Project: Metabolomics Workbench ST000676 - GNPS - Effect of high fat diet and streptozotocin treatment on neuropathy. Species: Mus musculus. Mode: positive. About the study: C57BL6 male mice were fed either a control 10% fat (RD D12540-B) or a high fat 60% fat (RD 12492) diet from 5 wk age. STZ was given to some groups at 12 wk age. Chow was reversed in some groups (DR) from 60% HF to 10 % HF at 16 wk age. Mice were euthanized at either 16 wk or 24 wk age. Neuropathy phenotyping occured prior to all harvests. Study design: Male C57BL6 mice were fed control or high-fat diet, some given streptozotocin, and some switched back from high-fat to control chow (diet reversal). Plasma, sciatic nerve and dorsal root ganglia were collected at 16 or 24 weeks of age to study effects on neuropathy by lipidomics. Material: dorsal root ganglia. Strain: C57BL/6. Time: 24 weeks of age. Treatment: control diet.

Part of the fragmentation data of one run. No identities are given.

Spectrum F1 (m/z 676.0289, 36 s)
-----
300.2779 = 21
300.7785 = 13
376.2592 = 16
398.2399 = 15
460.4157 = 12
487.9006 = 21
488.4061 = 42
599.5488 = 14
600.5538 = 14
676.0281 = 100
-----

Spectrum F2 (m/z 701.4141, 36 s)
-----
326.1628 = 11
376.2596 = 100
701.4145 = 74
-----

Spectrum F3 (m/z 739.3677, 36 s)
-----
353.0831 = 2
364.1257 = 3
414.2162 = 100
425.1362 = 97
739.3691 = 16
-----

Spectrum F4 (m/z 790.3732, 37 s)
-----
387.1811 = 2
414.2144 = 100
415.2187 = 100
-----

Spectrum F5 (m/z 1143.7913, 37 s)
-----
376.2593 = 62
393.2852 = 100
751.5096 = 33
768.5370 = 94
1143.7877 = 28
-----

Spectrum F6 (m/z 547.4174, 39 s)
-----
172.1700 = 18
172.2056 = 4
292.1982 = 2
302.1813 = 3
376.2581 = 100
547.4230 = 58
-----

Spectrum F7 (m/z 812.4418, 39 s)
-----
398.2411 = 100
425.1348 = 13
426.1376 = 11
435.3084 = 2
435.3321 = 2
436.3223 = 5
437.3275 = 4
812.4454 = 29
-----

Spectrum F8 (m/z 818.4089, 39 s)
-----
119.0876 = 11
135.0801 = 3
281.1339 = 5
387.1793 = 25
404.2066 = 20
414.2150 = 4
415.2090 = 100
432.2387 = 66
633.5682 = 5
818.4056 = 43
-----

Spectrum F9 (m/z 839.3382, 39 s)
-----
88.1131 = 3
425.1344 = 28
453.1671 = 100
463.3633 = 65
464.3657 = 76
839.3351 = 24
-----

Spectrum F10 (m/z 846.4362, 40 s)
-----
119.0858 = 10
135.0794 = 2
281.1401 = 5
415.2104 = 100
432.2380 = 65
661.6256 = 2
846.4420 = 46
-----

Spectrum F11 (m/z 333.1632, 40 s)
-----
105.0344 = 10
106.0371 = 6
149.0597 = 100
150.0630 = 91
316.1263 = 29
-----

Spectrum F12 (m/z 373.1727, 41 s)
-----
59.0633 = 99
271.9490 = 3
298.2509 = 7
316.2578 = 7
328.1568 = 4
356.1119 = 2
356.1361 = 14
356.2374 = 2
356.2902 = 4
373.1755 = 100
-----
